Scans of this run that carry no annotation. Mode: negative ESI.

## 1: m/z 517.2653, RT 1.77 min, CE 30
mz = 59.014 | i = 100
mz = 61.002 | i = 35
mz = 112.986 | i = 43
mz = 113.061 | i = 43
mz = 160.952 | i = 34
mz = 231.056 | i = 34
mz = 260.942 | i = 45
mz = 358.327 | i = 43

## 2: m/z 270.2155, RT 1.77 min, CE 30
mz = 55.996 | i = 19
mz = 270.216 | i = 100

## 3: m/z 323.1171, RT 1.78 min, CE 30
mz = 53.217 | i = 4
mz = 66.874 | i = 3
mz = 72.629 | i = 3
mz = 150.989 | i = 100
mz = 323.118 | i = 7

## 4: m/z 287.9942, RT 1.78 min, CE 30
mz = 59.014 | i = 100
mz = 78.906 | i = 8
mz = 227.974 | i = 20

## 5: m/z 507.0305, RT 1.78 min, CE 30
mz = 61.988 | i = 7
mz = 87.009 | i = 10
mz = 284.974 | i = 100
mz = 357.785 | i = 7
mz = 365.682 | i = 7
mz = 498.610 | i = 6

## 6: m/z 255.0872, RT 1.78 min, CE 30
mz = 239.992 | i = 100

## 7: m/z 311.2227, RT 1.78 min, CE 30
mz = 311.168 | i = 100
mz = 311.223 | i = 62
mz = 311.261 | i = 74
mz = 311.300 | i = 35

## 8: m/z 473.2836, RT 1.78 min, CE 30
mz = 59.014 | i = 34
mz = 87.009 | i = 10
mz = 311.705 | i = 6
mz = 473.284 | i = 100

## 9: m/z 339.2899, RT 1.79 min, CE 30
mz = 50.931 | i = 9
mz = 339.291 | i = 100

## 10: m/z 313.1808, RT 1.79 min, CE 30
mz = 59.014 | i = 100
mz = 91.022 | i = 28
mz = 313.179 | i = 70

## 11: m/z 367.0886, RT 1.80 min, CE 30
mz = 64.998 | i = 4
mz = 143.997 | i = 4
mz = 234.172 | i = 4
mz = 351.059 | i = 13
mz = 367.089 | i = 100

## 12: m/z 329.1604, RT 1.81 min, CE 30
mz = 57.035 | i = 25
mz = 59.014 | i = 100
mz = 87.008 | i = 30
mz = 192.156 | i = 24
mz = 329.164 | i = 51

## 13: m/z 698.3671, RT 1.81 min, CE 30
mz = 115.041 | i = 96
mz = 191.954 | i = 27
mz = 301.219 | i = 100
mz = 398.285 | i = 29

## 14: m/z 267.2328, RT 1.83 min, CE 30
mz = 157.836 | i = 4
mz = 267.233 | i = 100

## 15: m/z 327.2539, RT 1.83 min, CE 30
mz = 58.928 | i = 20
mz = 59.014 | i = 50
mz = 234.800 | i = 25
mz = 327.256 | i = 100

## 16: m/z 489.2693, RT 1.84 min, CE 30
mz = 59.014 | i = 92
mz = 80.965 | i = 60
mz = 87.009 | i = 100
mz = 97.066 | i = 48
mz = 143.087 | i = 47
mz = 145.051 | i = 59
mz = 283.109 | i = 92
mz = 489.274 | i = 83

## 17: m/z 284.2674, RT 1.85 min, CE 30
mz = 50.998 | i = 10
mz = 59.014 | i = 20
mz = 169.988 | i = 9
mz = 284.268 | i = 100

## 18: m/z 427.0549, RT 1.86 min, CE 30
mz = 59.014 | i = 23
mz = 69.934 | i = 12
mz = 100.925 | i = 12
mz = 427.058 | i = 100

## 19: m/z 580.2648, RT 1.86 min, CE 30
mz = 61.988 | i = 30
mz = 136.031 | i = 20
mz = 301.217 | i = 100

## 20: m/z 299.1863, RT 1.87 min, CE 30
mz = 86.963 | i = 22
mz = 87.008 | i = 33
mz = 217.004 | i = 100
mz = 299.189 | i = 57

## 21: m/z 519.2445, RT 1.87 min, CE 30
mz = 59.014 | i = 100
mz = 59.460 | i = 52
mz = 74.418 | i = 50
mz = 97.724 | i = 52
mz = 109.518 | i = 49
mz = 126.528 | i = 49
mz = 132.230 | i = 48
mz = 137.514 | i = 48
mz = 142.676 | i = 53
mz = 162.386 | i = 55
mz = 291.299 | i = 45
mz = 459.288 | i = 51

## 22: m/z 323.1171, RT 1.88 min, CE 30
mz = 150.989 | i = 100
mz = 151.988 | i = 1
mz = 168.999 | i = 15
mz = 323.117 | i = 7

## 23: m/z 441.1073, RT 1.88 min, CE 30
mz = 59.014 | i = 10
mz = 75.951 | i = 6
mz = 225.008 | i = 13
mz = 357.015 | i = 23
mz = 425.077 | i = 100

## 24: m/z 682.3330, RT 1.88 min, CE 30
mz = 79.795 | i = 8
mz = 108.694 | i = 8
mz = 140.464 | i = 9
mz = 141.017 | i = 100
mz = 179.128 | i = 8
mz = 589.286 | i = 8

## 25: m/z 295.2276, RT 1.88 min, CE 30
mz = 195.139 | i = 20
mz = 277.219 | i = 19
mz = 295.231 | i = 100

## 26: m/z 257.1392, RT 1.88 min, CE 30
mz = 59.014 | i = 58
mz = 87.009 | i = 56
mz = 143.067 | i = 48
mz = 153.092 | i = 83
mz = 155.071 | i = 51
mz = 257.138 | i = 100

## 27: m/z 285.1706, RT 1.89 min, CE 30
mz = 59.014 | i = 100
mz = 87.009 | i = 33
mz = 236.867 | i = 30
mz = 274.274 | i = 29
mz = 282.912 | i = 30

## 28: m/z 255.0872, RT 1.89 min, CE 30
mz = 145.082 | i = 100

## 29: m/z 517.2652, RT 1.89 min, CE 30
mz = 59.014 | i = 100
mz = 97.066 | i = 57
mz = 232.214 | i = 64
mz = 368.770 | i = 54
mz = 374.413 | i = 61

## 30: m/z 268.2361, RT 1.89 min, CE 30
mz = 169.060 | i = 16
mz = 176.243 | i = 17
mz = 268.236 | i = 100

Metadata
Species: Caenorhabditis elegans
Instrument: Thermo Orbitrap ID-X Tribrid
Preparation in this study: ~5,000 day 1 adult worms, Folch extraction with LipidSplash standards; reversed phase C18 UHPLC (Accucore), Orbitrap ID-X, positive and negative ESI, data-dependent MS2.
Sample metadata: time: day 1 adult; genotype: osm-8(dr170) ptr-23(dr180) double mutant; material: whole worms (day 1 adults); medium: NGM plates with OP50, 51 mM NaCl; method: negative mode lipidomics, C18
Data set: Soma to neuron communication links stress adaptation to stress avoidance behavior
